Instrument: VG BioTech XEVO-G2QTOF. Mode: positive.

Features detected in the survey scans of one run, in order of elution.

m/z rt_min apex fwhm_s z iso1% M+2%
377.123 3.65 4.0e2 8 - - -
584.225 3.65 2.2e2 7 - - -
771.358 3.65 2.1e2 7 - - -
141.091 3.65 1.4e2 8 - - -
771.322 3.68 6.4e2 7 - - -
734.332 3.68 5.9e2 9 - - -
389.134 3.68 4.3e2 5 - - -
110.020 3.68 2.8e2 9 - - -
109.099 3.68 2.6e2 7 - - -
552.207 3.68 2.2e2 6 - - -
552.185 3.69 4.5e2 5 - - -
369.119 3.69 3.5e2 9 - - -
407.154 3.69 2.2e2 13 - - -
197.080 3.69 1.9e2 5 - - -
520.284 3.69 1.8e2 7 - - -
171.135 3.69 1.7e2 7 - - -
323.114 3.69 1.3e2 11 - - -
330.193 3.70 6.2e2 6 - - -
307.125 3.70 5.1e2 6 - - -
381.129 3.70 4.5e2 5 - - -
293.094 3.70 2.7e2 11 - - -
373.066 3.70 1.8e2 3 - - -
462.235 3.71 6.9e2 2 - - -
181.120 3.71 3.8e2 10 - - -
167.066 3.71 3.5e2 5 - - -
539.205 3.71 1.8e2 5 - - -
686.258 3.73 4.0e2 9 - - -
563.201 3.73 3.6e2 4 - - -
583.220 3.73 3.4e2 4 - - -
121.065 3.73 1.3e2 6 - - -
503.258 3.75 2.0e2 9 - - -
233.152 3.75 1.9e2 12 - - -
474.240 3.75 1.8e2 8 - - -
149.094 3.75 1.8e2 9 - - -
223.136 3.75 1.7e2 11 - - -
503.182 3.76 3.9e2 7 - - -
731.253 3.76 3.9e2 5 - - -
935.275 3.76 3.3e2 6 - - -
109.030 3.76 2.4e2 6 - - -
619.230 3.76 1.9e2 11 - - -
502.278 3.76 1.7e2 11 - - -
153.091 3.76 1.4e2 11 - - -
115.039 3.78 5.9e2 8 - - -
441.250 3.78 5.6e2 6 - - -
223.060 3.78 5.2e2 8 - - -
85.028 3.78 3.9e2 8 - - -
417.153 3.78 3.9e2 6 - - -
449.119 3.78 3.6e2 5 - - -
155.106 3.78 2.8e2 24 - - -
405.128 3.78 2.1e2 16 - - -
107.086 3.78 1.6e2 7 - - -
158.002 3.82 3.3e2 18 - - -
169.122 3.82 2.3e2 8 - - -
151.111 3.82 2.2e2 7 - - -
205.086 3.84 2.6e2 6 - - -
401.167 3.84 2.3e2 15 - - -
1021.478 3.84 1.6e2 6 - - -
121.100 3.84 1.4e2 14 - - -
604.254 3.85 4.0e2 7 - - -
453.264 3.85 3.5e2 8 - - -
429.173 3.86 3.8e2 8 - - -
181.048 3.86 2.5e2 10 - - -
404.190 3.86 2.1e2 9 - - -
223.130 3.86 1.6e2 10 - - -
520.278 3.89 3.6e2 12 - - -
125.057 3.89 2.3e2 9 - - -
397.135 3.91 3.7e2 7 - - -
582.219 3.91 3.4e2 7 - - -
317.169 3.91 2.8e2 11 - - -
301.035 3.96 7.3e2 9 - - -
949.279 3.96 2.6e2 15 - - -
484.243 3.96 2.6e2 9 - - -
504.210 3.96 2.3e2 13 - - -
237.186 3.96 1.7e2 9 - - -
199.129 3.96 1.5e2 9 - - -
502.261 3.98 4.5e2 15 - - -
590.263 3.98 3.2e2 6 - - -
417.154 3.98 3.0e2 8 - - -
435.248 3.98 1.6e2 10 - - -
344.149 3.99 6.9e2 4 - - -
503.194 3.99 6.7e2 8 - - -
549.258 3.99 5.6e2 9 - - -
164.070 3.99 5.1e2 9 - - -
700.262 3.99 1.5e2 9 - - -
111.080 3.99 1.4e2 9 - - -
186.957 3.99 1.3e2 7 - - -
453.256 4.01 3.4e2 9 - - -
476.222 4.01 3.0e2 5 - - -
153.127 4.01 2.3e2 18 - - -
168.065 4.01 2.0e2 11 - - -
505.269 4.01 2.0e2 8 - - -
580.200 4.01 1.9e2 9 - - -
167.106 4.01 1.6e2 23 - - -
451.244 4.01 1.5e2 11 - - -
183.064 4.01 1.4e2 14 - - -
810.356 4.03 4.5e2 5 - - -
590.285 4.03 3.5e2 8 - - -
387.203 4.03 3.2e2 9 - - -
605.257 4.03 2.6e2 10 - - -
475.209 4.03 2.6e2 7 - - -
